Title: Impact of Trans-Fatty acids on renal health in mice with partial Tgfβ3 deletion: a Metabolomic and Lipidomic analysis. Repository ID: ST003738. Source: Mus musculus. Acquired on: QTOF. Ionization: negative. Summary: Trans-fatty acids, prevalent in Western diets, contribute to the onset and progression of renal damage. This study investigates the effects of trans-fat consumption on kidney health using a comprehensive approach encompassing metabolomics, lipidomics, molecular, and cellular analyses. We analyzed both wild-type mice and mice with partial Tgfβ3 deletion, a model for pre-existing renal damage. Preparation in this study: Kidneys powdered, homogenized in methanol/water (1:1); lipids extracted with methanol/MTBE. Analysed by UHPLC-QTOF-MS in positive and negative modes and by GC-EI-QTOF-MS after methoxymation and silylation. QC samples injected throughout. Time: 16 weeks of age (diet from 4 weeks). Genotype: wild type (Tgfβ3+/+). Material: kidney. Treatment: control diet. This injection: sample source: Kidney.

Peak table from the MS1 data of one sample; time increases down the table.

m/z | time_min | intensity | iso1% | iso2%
432.003 | 34.31 | 1.1e3 | - | -
154.991 | 34.33 | 3.8e3 | - | -
307.969 | 34.35 | 1.3e3 | - | -
218.884 | 34.36 | 2.1e3 | - | -
310.986 | 34.36 | 1.6e3 | - | -
295.994 | 34.40 | 2.7e3 | - | -
398.034 | 34.41 | 9.9e2 | - | -
400.973 | 34.43 | 1.3e3 | - | -
182.916 | 34.43 | 1.1e3 | - | -
530.967 | 34.46 | 3.6e3 | - | -
594.963 | 34.46 | 1.6e3 | - | -
439.914 | 34.46 | 9.7e2 | - | -
135.919 | 34.48 | 9.6e2 | - | -
237.978 | 34.50 | 1.8e3 | - | -
250.986 | 34.51 | 9.6e2 | - | -
340.985 | 34.53 | 1.7e3 | - | -
327.972 | 34.53 | 1.7e3 | - | -
262.913 | 34.53 | 1.3e3 | - | -
266.971 | 34.56 | 1.1e3 | - | -
242.947 | 34.60 | 1.1e3 | - | -
310.986 | 34.63 | 1.9e3 | - | -
253.999 | 34.63 | 1.1e3 | - | -
207.923 | 34.68 | 9.9e2 | - | -
248.081 | 34.70 | 3.3e3 | - | -
184.003 | 34.70 | 1.8e3 | - | -
266.967 | 34.70 | 1.1e3 | - | -
241.071 | 34.70 | 9.8e2 | - | -
218.884 | 34.71 | 1.6e3 | - | -
220.938 | 34.71 | 9.7e2 | - | -
353.861 | 34.73 | 1.3e3 | - | -
644.960 | 34.75 | 2.0e3 | - | -
384.953 | 34.75 | 9.7e2 | - | -
154.991 | 34.80 | 3.7e3 | - | -
580.964 | 34.81 | 3.3e3 | - | -
292.985 | 34.90 | 1.2e3 | - | -
222.970 | 34.90 | 1.0e3 | - | -
336.863 | 34.91 | 1.4e3 | - | -
456.009 | 34.93 | 1.2e3 | - | -
630.960 | 34.95 | 2.4e3 | - | -
368.006 | 34.96 | 1.1e3 | - | -
345.957 | 35.00 | 1.2e3 | - | -
297.905 | 35.01 | 1.3e3 | - | -
353.863 | 35.01 | 1.1e3 | - | -
255.943 | 35.03 | 1.3e3 | - | -
353.858 | 35.08 | 1.0e3 | - | -
128.975 | 35.13 | 2.4e3 | - | -
222.976 | 35.13 | 9.7e2 | - | -
266.969 | 35.18 | 1.0e3 | - | -
694.956 | 35.23 | 2.1e3 | - | -
208.915 | 35.36 | 1.0e3 | - | -
384.953 | 35.38 | 1.1e3 | - | -
227.915 | 35.38 | 1.0e3 | - | -
297.906 | 35.41 | 1.3e3 | - | -
182.916 | 35.43 | 1.1e3 | - | -
242.948 | 35.51 | 1.0e3 | - | -
176.950 | 35.53 | 1.8e3 | - | -
221.968 | 35.58 | 1.7e3 | - | -
152.995 | 35.58 | 1.3e3 | - | -
292.980 | 35.61 | 9.6e2 | - | -
371.956 | 35.63 | 1.0e3 | - | -
218.884 | 35.65 | 1.6e3 | - | -
456.008 | 35.65 | 9.7e2 | - | -
744.953 | 35.66 | 2.2e3 | - | -
402.976 | 35.66 | 1.1e3 | - | -
152.994 | 35.68 | 1.3e3 | - | -
151.892 | 35.68 | 1.0e3 | - | -
266.967 | 35.75 | 1.0e3 | - | -
292.987 | 35.81 | 1.1e3 | - | -
236.951 | 35.85 | 2.1e3 | - | -
310.985 | 35.85 | 1.6e3 | - | -
221.970 | 35.86 | 1.5e3 | - | -
151.890 | 35.86 | 1.1e3 | - | -
218.884 | 35.88 | 1.5e3 | - | -
304.031 | 35.90 | 1.1e3 | - | -
336.862 | 35.93 | 1.4e3 | - | -
145.898 | 35.96 | 1.0e3 | - | -
154.991 | 36.05 | 2.9e3 | - | -
297.905 | 36.08 | 1.2e3 | - | -
368.006 | 36.11 | 9.8e2 | - | -
794.949 | 36.13 | 2.4e3 | - | -
266.969 | 36.16 | 1.0e3 | - | -
363.926 | 36.26 | 9.8e2 | - | -
221.971 | 36.36 | 1.5e3 | - | -
208.916 | 36.36 | 1.0e3 | - | -
327.185 | 36.41 | 9.8e2 | - | -
221.968 | 36.43 | 1.4e3 | - | -
151.891 | 36.43 | 1.0e3 | - | -
196.970 | 36.46 | 1.1e3 | - | -
236.951 | 36.50 | 1.8e3 | - | -
327.972 | 36.50 | 1.2e3 | - | -
235.925 | 36.51 | 2.4e3 | - | -
336.865 | 36.51 | 1.1e3 | - | -
371.956 | 36.53 | 9.8e2 | - | -
292.980 | 36.65 | 1.3e3 | - | -
151.891 | 36.65 | 1.2e3 | - | -
221.968 | 36.66 | 1.3e3 | - | -
102.934 | 36.68 | 1.1e3 | - | -
504.028 | 36.70 | 9.8e2 | - | -
327.968 | 36.75 | 1.0e3 | - | -
207.920 | 36.80 | 1.0e3 | - | -
253.921 | 36.90 | 2.0e3 | - | -
154.991 | 36.91 | 2.7e3 | - | -
336.861 | 36.98 | 1.6e3 | - | -
181.992 | 36.98 | 9.8e2 | - | -
182.916 | 37.00 | 9.9e2 | - | -
152.994 | 37.06 | 1.2e3 | - | -
285.928 | 37.06 | 1.2e3 | - | -
151.889 | 37.28 | 1.0e3 | - | -
297.906 | 37.33 | 1.0e3 | - | -
255.945 | 37.35 | 1.1e3 | - | -
285.929 | 37.43 | 1.1e3 | - | -
297.903 | 37.43 | 9.9e2 | - | -
152.994 | 37.46 | 1.2e3 | - | -
221.970 | 37.51 | 1.3e3 | - | -
218.885 | 37.51 | 1.1e3 | - | -
140.960 | 37.51 | 1.0e3 | - | -
207.920 | 37.55 | 1.2e3 | - | -
310.986 | 37.56 | 1.1e3 | - | -
186.935 | 37.63 | 1.0e3 | - | -
152.994 | 37.65 | 1.1e3 | - | -
248.964 | 37.66 | 1.2e3 | - | -
176.952 | 37.75 | 1.1e3 | - | -
311.962 | 37.75 | 1.1e3 | - | -
330.975 | 37.75 | 9.7e2 | - | -
235.926 | 37.76 | 2.2e3 | - | -
221.968 | 37.81 | 1.1e3 | - | -
236.950 | 37.86 | 1.8e3 | - | -
176.950 | 37.88 | 1.1e3 | - | -
182.916 | 37.88 | 1.1e3 | - | -
336.861 | 37.91 | 1.5e3 | - | -
218.885 | 37.95 | 1.1e3 | - | -
292.980 | 38.00 | 1.0e3 | - | -
207.921 | 38.03 | 1.0e3 | - | -
363.927 | 38.05 | 9.9e2 | - | -
256.954 | 38.06 | 2.0e3 | - | -
253.999 | 38.08 | 1.0e3 | - | -
330.977 | 38.10 | 1.2e3 | - | -
235.925 | 38.15 | 2.2e3 | - | -
311.963 | 38.15 | 1.1e3 | - | -
151.890 | 38.16 | 1.0e3 | - | -
182.916 | 38.20 | 1.2e3 | - | -
235.926 | 38.35 | 2.0e3 | - | -
253.923 | 38.40 | 1.7e3 | - | -
292.981 | 38.48 | 1.0e3 | - | -
255.944 | 38.51 | 1.2e3 | - | -
236.951 | 38.60 | 1.7e3 | - | -
176.953 | 38.63 | 9.8e2 | - | -
235.926 | 38.65 | 1.9e3 | - | -
327.185 | 38.68 | 1.0e3 | - | -
236.968 | 38.73 | 9.8e2 | - | -
152.995 | 38.80 | 1.1e3 | - | -
188.949 | 38.80 | 1.0e3 | - | -
221.970 | 38.81 | 1.4e3 | - | -
336.861 | 38.86 | 1.3e3 | - | -
221.973 | 38.95 | 1.2e3 | - | -
297.904 | 38.98 | 9.9e2 | - | -
151.890 | 39.00 | 1.1e3 | - | -
336.862 | 39.01 | 1.4e3 | - | -
249.981 | 39.08 | 1.1e3 | - | -
221.969 | 39.08 | 1.0e3 | - | -
311.963 | 39.20 | 1.1e3 | - | -
221.972 | 39.33 | 1.3e3 | - | -
330.977 | 39.40 | 1.1e3 | - | -
256.951 | 39.48 | 1.4e3 | - | -
221.974 | 39.53 | 1.3e3 | - | -
218.885 | 39.53 | 1.1e3 | - | -
255.943 | 39.65 | 1.0e3 | - | -
310.986 | 39.70 | 1.1e3 | - | -
102.934 | 39.71 | 1.6e3 | - | -
93.035 | 39.86 | 2.3e3 | - | -
121.030 | 39.91 | 3.4e3 | - | -
